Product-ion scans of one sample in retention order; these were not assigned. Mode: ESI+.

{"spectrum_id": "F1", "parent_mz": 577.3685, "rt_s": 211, "mz": [89.060,117.094,124.078,133.085,134.090,144.079,166.092,177.112,188.101,221.139,239.150,243.151,265.166,274.177,276.159,281.102,283.175,287.178,294.836,309.142,327.203,417.245,432.296,560.345,560.842,563.269,567.291,568.786,568.857,569.360,569.858,570.352,571.332,571.834,577.370], "int": [562,63,79,1000,62,153,81,384,171,137,83,187,154,73,127,62,69,75,64,71,102,55,58,224,68,145,74,59,660,248,267,63,329,151,574]}

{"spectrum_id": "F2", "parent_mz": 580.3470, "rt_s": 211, "mz": [89.060,124.082,131.070,133.086,134.089,144.078,149.025,177.112,188.103,193.050,210.118,221.140,222.145,232.134,254.146,265.168,276.154,277.097,283.181,386.990,413.290,414.771,546.846,560.842,561.339,563.274,568.854,569.349,571.331,571.831,572.328,577.372,577.874,578.382,580.346], "int": [1000,117,110,919,64,100,181,605,100,132,147,178,65,61,175,75,103,65,72,74,68,74,82,96,83,113,319,319,310,220,106,310,255,154,249]}

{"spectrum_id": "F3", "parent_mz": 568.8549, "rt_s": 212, "mz": [80.059,89.059,124.083,133.085,144.072,155.101,161.119,177.110,199.125,219.127,221.011,221.132,229.049,230.180,232.128,239.169,243.154,253.167,265.166,309.195,339.208,361.730,398.292,419.190,435.239,516.322,535.296,547.366,560.252,560.851,564.298,565.324,566.349,567.297,568.852], "int": [68,426,81,1000,56,63,65,513,61,63,83,92,59,92,115,79,56,58,106,142,68,67,58,63,63,92,72,74,61,74,95,97,77,201,221]}

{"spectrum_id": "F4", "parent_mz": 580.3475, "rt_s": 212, "mz": [80.054,88.048,89.059,102.064,119.834,133.087,149.023,175.100,177.117,178.109,188.091,193.050,221.137,232.128,241.147,243.153,265.166,287.181,318.712,376.729,560.343,562.322,563.271,568.857,569.358,571.339,571.829,572.329,577.370,577.866,580.347], "int": [119,140,1000,119,119,606,284,152,319,227,176,233,376,134,140,164,161,170,122,143,349,140,269,606,660,540,382,397,836,287,436]}

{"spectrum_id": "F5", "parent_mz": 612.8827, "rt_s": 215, "mz": [80.052,89.059,90.060,117.090,131.070,132.082,133.086,142.092,144.078,155.097,166.085,177.113,199.124,210.114,212.122,221.137,254.148,259.149,265.180,296.138,340.839,343.163,355.189,363.152,432.292,444.914,490.102,537.335,537.834,556.234,568.861,593.332,599.648,604.883,611.334,612.885], "int": [118,707,162,118,242,121,1000,145,212,125,141,542,199,300,128,293,131,121,141,138,118,125,138,155,128,138,121,121,128,125,128,313,118,293,320,360]}

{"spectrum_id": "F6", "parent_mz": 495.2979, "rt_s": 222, "mz": [396.325,397.329,414.336,415.339,495.296], "int": [580,203,1000,267,183]}

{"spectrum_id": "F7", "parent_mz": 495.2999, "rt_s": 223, "mz": [80.055,89.061,133.086,146.091,155.101,177.114,199.127,210.119,221.138,232.129,254.146,396.325,397.332,414.337,415.339,416.345,489.961,495.294], "int": [32,51,80,34,38,63,38,42,67,35,34,525,157,1000,354,63,33,317]}

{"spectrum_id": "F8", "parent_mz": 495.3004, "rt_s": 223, "mz": [87.041,89.060,133.086,144.077,151.112,159.101,166.090,168.105,176.106,177.110,188.101,199.124,204.777,215.124,221.135,232.130,235.795,241.126,254.135,265.159,276.157,283.176,395.269,395.727,396.324,397.332,398.331,414.283,414.336,415.340,416.229,416.343,481.262,492.261,495.296], "int": [50,278,395,137,46,57,196,69,52,325,177,100,68,77,48,100,46,55,65,53,46,50,46,46,815,91,53,46,1000,382,61,150,61,50,443]}

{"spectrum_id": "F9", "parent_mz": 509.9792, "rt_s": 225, "mz": [80.057,89.059,102.069,133.085,137.063,143.108,144.077,166.084,168.104,177.115,178.118,178.190,188.104,190.128,199.125,208.127,215.128,221.132,251.077,253.045,254.141,257.815,259.147,280.102,298.166,316.849,317.844,353.205,364.209,405.062,441.261,450.243,459.279,462.268,480.012,505.947], "int": [94,847,282,285,84,79,218,124,79,488,79,82,74,89,438,87,1000,275,87,72,74,87,104,72,102,94,82,87,82,79,92,84,97,104,104,72]}

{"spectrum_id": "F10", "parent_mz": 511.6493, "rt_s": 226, "mz": [87.045,89.061,111.075,124.081,125.097,133.085,134.090,137.066,143.029,144.080,155.098,159.098,164.101,166.086,177.085,177.111,182.115,188.102,199.125,215.126,221.137,232.131,233.790,243.152,251.073,259.151,270.845,295.687,300.192,303.175,312.135,362.167,407.752,479.286,480.294,497.297], "int": [107,199,49,111,55,216,43,63,55,83,90,45,63,49,97,271,51,54,90,1000,46,119,50,127,54,98,52,45,46,68,51,50,61,224,50,47]}

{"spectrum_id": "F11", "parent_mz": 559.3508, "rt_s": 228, "mz": [89.060,133.087,177.115,197.118,215.126,216.132,259.153,303.182,304.179,347.203,523.309,524.317,541.322,542.322,557.292,559.353], "int": [124,50,31,101,1000,119,81,140,72,75,180,66,157,81,40,173]}

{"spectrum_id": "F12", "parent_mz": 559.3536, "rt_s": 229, "mz": [89.062,133.086,177.111,197.122,215.128,216.131,259.155,303.174,329.880,523.313,524.322,541.328,542.330,557.307,559.348], "int": [43,47,69,36,1000,203,98,131,31,193,37,170,31,55,138]}

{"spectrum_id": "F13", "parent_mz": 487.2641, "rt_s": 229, "mz": [84.081,117.984,134.088,152.891,160.022,164.103,174.100,175.920,187.149,192.111,193.122,217.025,234.892,268.125,280.227,285.043,299.094,334.133,365.095,372.127,406.122,409.713,410.935,413.774,416.167,428.262,428.963,432.261,439.069,442.137,445.829,460.980,465.047,484.312,485.253,487.266], "int": [53,50,64,59,53,50,42,64,46,75,55,39,61,48,37,48,42,66,53,42,40,59,44,39,53,42,46,37,44,57,39,42,40,50,723,1000]}

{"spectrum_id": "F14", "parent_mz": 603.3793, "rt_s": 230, "mz": [89.060,125.094,133.088,177.111,197.118,215.127,216.131,241.148,259.152,303.183,347.212,391.234,567.348,568.348,585.350,586.370,603.378], "int": [141,43,94,40,72,1000,82,43,188,65,55,77,63,66,126,48,158]}

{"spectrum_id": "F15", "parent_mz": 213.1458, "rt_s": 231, "mz": [131.933,155.103,177.130,182.094,192.089,195.025,195.117,213.147], "int": [60,65,82,62,47,87,174,1000]}

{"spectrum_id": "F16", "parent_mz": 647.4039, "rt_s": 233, "mz": [89.061,133.086,135.084,177.112,215.127,216.132,259.152,303.179,347.204,391.229,611.358,629.372,630.378,647.405], "int": [142,62,36,62,1000,129,151,58,65,54,93,118,42,271]}

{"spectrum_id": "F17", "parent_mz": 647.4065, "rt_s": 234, "mz": [89.060,93.071,117.091,125.095,133.087,197.118,199.135,215.127,216.129,241.142,259.152,303.179,347.207,435.193,611.364,629.380,630.378,644.015,647.406], "int": [109,32,37,45,67,135,34,1000,213,39,102,123,132,32,104,135,44,33,180]}

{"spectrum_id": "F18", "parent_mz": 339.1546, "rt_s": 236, "mz": [126.091,135.074,136.005,143.006,143.085,145.094,200.102,210.117,212.130,213.041,222.138,225.112,233.137,246.979,259.146,276.055,279.116,293.038,297.122,304.134,322.201,323.164,339.153], "int": [58,84,42,55,58,77,77,63,47,87,55,53,61,79,61,47,63,77,55,77,106,103,1000]}

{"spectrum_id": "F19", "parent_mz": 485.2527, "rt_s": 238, "mz": [83.052,87.046,89.061,102.069,123.056,132.070,133.085,142.090,155.092,157.019,158.108,177.108,182.029,196.071,215.006,221.123,229.143,235.793,261.172,263.940,273.170,297.071,316.062,350.177,359.847,394.031,433.683,457.523,463.141,466.131,466.956,466.983,469.064,483.372,483.695,485.255], "int": [113,99,99,113,67,81,89,81,91,73,124,137,91,81,83,73,134,110,78,73,116,70,83,83,86,78,81,83,67,78,73,91,91,67,132,1000]}

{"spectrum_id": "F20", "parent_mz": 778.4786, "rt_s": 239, "mz": [89.061,93.073,96.057,133.087,159.109,160.099,177.113,215.127,216.131,249.151,255.157,259.158,260.161,272.061,285.991,303.182,329.192,337.908,347.209,350.865,355.004,356.191,435.267,479.523,595.770,612.054,612.196,648.582,650.301,685.066,689.329,717.446,743.450,744.444,761.447,778.485], "int": [105,35,34,56,40,34,62,679,81,34,34,82,50,40,34,213,44,34,47,39,35,47,37,35,35,52,35,64,49,36,43,39,102,58,100,1000]}

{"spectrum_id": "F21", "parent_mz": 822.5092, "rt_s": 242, "mz": [131.088,133.088,158.098,168.100,197.114,215.127,241.144,259.150,289.095,300.152,303.169,323.221,325.174,337.180,342.049,347.207,390.260,397.209,414.159,426.148,563.289,612.735,618.396,622.024,631.110,635.257,643.306,646.338,656.845,666.836,689.652,692.897,770.817,798.159,819.432,822.518], "int": [76,187,95,83,104,1000,107,128,98,110,89,80,80,86,86,281,110,113,76,76,89,86,89,86,76,83,92,107,116,83,104,89,89,83,101,670]}

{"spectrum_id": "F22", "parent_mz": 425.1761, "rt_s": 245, "mz": [98.061,129.072,144.083,146.093,165.136,166.050,171.141,175.070,175.137,181.021,188.102,189.116,193.161,196.082,200.134,203.932,204.062,208.126,220.173,223.130,246.926,249.181,273.145,284.076,300.116,311.012,349.222,363.212,365.154,374.960,377.022,406.280,407.279,425.180], "int": [254,167,140,254,263,202,237,219,281,175,219,307,167,210,272,210,246,316,289,246,272,263,202,307,219,263,281,158,184,167,237,202,272,1000]}

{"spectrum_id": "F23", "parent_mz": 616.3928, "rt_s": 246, "mz": [89.060,133.089,134.093,177.113,185.949,200.134,210.116,226.984,228.910,229.143,229.922,243.940,245.935,246.915,247.930,269.917,269.939,274.937,287.946,290.926,291.939,317.192,331.952,332.929,349.967,391.979,393.967,413.977,416.945,455.992,477.993,505.053,539.998,599.357,613.361,616.399], "int": [169,501,157,179,216,138,301,135,144,313,166,370,263,147,229,157,188,151,154,141,172,223,191,169,179,172,163,248,135,151,132,135,295,160,163,1000]}

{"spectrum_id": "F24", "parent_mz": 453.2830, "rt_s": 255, "mz": [99.079,131.002,133.070,143.102,171.138,199.131,201.125,212.061,226.082,231.220,244.145,254.988,259.121,265.193,269.200,302.001,315.172,316.175,351.196,352.257,355.067,361.029,371.879,375.250,380.104,388.952,393.154,393.266,395.101,399.105,404.862,406.004,407.126,433.261,441.750,453.287], "int": [66,60,81,158,96,72,60,102,110,60,63,96,69,63,104,93,63,170,131,90,102,75,72,60,54,57,66,119,60,63,78,54,87,57,66,1000]}

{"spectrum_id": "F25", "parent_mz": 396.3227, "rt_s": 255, "mz": [87.042,115.076,119.000,123.100,126.051,143.111,152.116,165.136,166.158,173.076,179.053,221.131,225.966,238.895,250.750,254.978,269.938,274.156,303.075,305.123,313.223,330.896,341.077,346.699,347.227,371.173,394.203,396.327], "int": [45,56,51,54,40,174,60,67,51,60,74,47,47,51,118,40,45,65,49,49,65,56,60,45,38,40,67,1000]}

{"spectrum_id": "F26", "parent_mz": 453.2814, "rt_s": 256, "mz": [117.065,147.114,171.100,182.106,252.917,306.129,306.978,310.097,314.202,316.251,335.141,335.205,336.223,341.128,343.081,351.256,353.171,357.187,360.104,360.278,375.244,390.047,393.181,393.263,395.155,407.309,413.021,434.336,435.726,450.295,451.264,453.279], "int": [53,92,81,81,81,81,53,98,53,61,78,61,109,59,81,81,70,64,59,61,64,75,75,184,45,64,50,64,59,89,56,1000]}

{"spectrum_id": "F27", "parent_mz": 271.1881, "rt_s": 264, "mz": [80.949,94.069,123.116,133.108,163.017,187.109,190.962,191.180,210.903,228.986,237.092,238.122,242.951,251.068,268.992,271.188], "int": [76,98,70,116,52,83,98,67,80,104,73,144,76,64,64,1000]}

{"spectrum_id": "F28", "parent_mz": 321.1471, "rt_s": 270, "mz": [85.069,117.051,121.099,145.099,149.013,153.075,157.096,162.093,172.010,173.010,212.112,215.087,220.119,236.298,277.028,279.928,294.057,296.985,297.058,301.111,302.831,303.104,315.089,321.147], "int": [86,65,55,45,58,76,50,88,78,55,60,45,78,101,60,123,63,83,88,55,45,96,50,1000]}

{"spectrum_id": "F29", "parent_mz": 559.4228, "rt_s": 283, "mz": [89.055,102.096,108.099,117.090,125.148,133.101,166.087,175.133,176.138,177.114,234.177,235.167,246.090,278.975,284.833,291.216,317.051,329.149,345.208,349.260,350.254,369.235,399.732,466.383,466.417,467.740,471.993,491.316,499.150,503.185,512.166,521.171,541.392,542.345,557.291,559.424], "int": [132,163,200,642,268,184,174,569,189,184,300,205,210,195,158,342,147,189,147,137,221,168,221,163,210,142,137,153,137,153,232,158,1000,195,721,595]}

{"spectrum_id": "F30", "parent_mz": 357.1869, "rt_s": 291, "mz": [95.049,107.086,110.106,115.037,117.070,133.101,159.082,159.117,172.146,191.146,210.013,217.033,233.151,238.150,271.241,274.111,275.090,293.219,295.056,313.167,316.007,321.091,321.170,323.242,327.707,329.124,331.038,339.141,349.191,355.255,357.190], "int": [69,74,84,94,65,74,74,74,62,57,52,45,94,57,60,122,72,92,47,72,67,62,50,47,84,102,89,52,52,67,1000]}

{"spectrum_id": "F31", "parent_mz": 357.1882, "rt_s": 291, "mz": [83.050,97.063,98.976,115.054,133.064,135.115,147.080,149.129,169.100,171.133,175.146,187.062,188.083,189.046,218.096,283.166,288.898,289.207,297.009,297.205,312.254,312.670,317.176,319.245,332.906,343.055,355.257,357.189], "int": [53,46,55,55,84,53,76,69,48,59,53,59,61,69,53,74,46,46,42,42,34,65,46,36,46,59,174,1000]}

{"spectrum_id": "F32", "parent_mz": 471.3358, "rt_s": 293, "mz": [89.060,133.087,171.138,172.141,177.112,453.306,454.308,471.333], "int": [31,33,1000,96,36,127,45,37]}

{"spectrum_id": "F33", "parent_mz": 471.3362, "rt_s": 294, "mz": [89.059,133.085,171.137,172.140,453.305,454.308,471.336], "int": [38,35,1000,109,166,45,61]}

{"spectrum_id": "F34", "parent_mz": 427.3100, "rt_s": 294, "mz": [171.138,172.141,409.280], "int": [1000,140,133]}

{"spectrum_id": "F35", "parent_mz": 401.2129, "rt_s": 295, "mz": [79.054,95.046,121.101,123.079,133.956,145.102,157.020,159.115,174.146,177.018,209.118,214.213,226.141,233.094,260.113,267.236,267.981,275.067,275.109,276.110,307.162,315.178,320.846,332.125,343.122,343.209,343.981,345.037,350.248,357.176,359.170,395.956,398.022,399.213,399.268,401.217], "int": [28,60,35,26,32,31,41,36,54,33,32,47,31,54,29,58,26,41,44,28,39,35,47,29,44,60,35,49,32,49,26,33,31,42,84,1000]}

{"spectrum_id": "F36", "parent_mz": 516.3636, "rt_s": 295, "mz": [89.060,171.138,172.141,497.332,498.336,514.359], "int": [44,1000,95,190,46,221]}

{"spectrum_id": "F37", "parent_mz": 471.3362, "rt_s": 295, "mz": [89.059,133.085,171.138,172.140,453.305,454.312,471.336], "int": [30,54,1000,124,223,59,37]}

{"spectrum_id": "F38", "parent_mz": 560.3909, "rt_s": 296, "mz": [89.060,133.085,171.138,172.141,541.358,542.361,558.385,560.390], "int": [36,41,1000,108,206,67,525,36]}

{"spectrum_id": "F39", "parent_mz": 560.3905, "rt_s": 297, "mz": [89.060,133.085,171.137,172.141,541.358,542.362,558.385], "int": [39,50,1000,117,229,65,514]}

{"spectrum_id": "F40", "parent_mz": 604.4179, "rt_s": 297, "mz": [89.060,133.085,171.138,172.141,585.383,586.389,602.411,604.418], "int": [57,55,1000,113,151,46,483,37]}

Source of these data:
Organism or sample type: Homo sapiens
MS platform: maXis
Study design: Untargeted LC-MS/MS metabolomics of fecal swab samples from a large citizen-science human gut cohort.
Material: feces
Clinical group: healthy
Extract: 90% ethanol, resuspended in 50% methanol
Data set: AmericanGut3K dataset
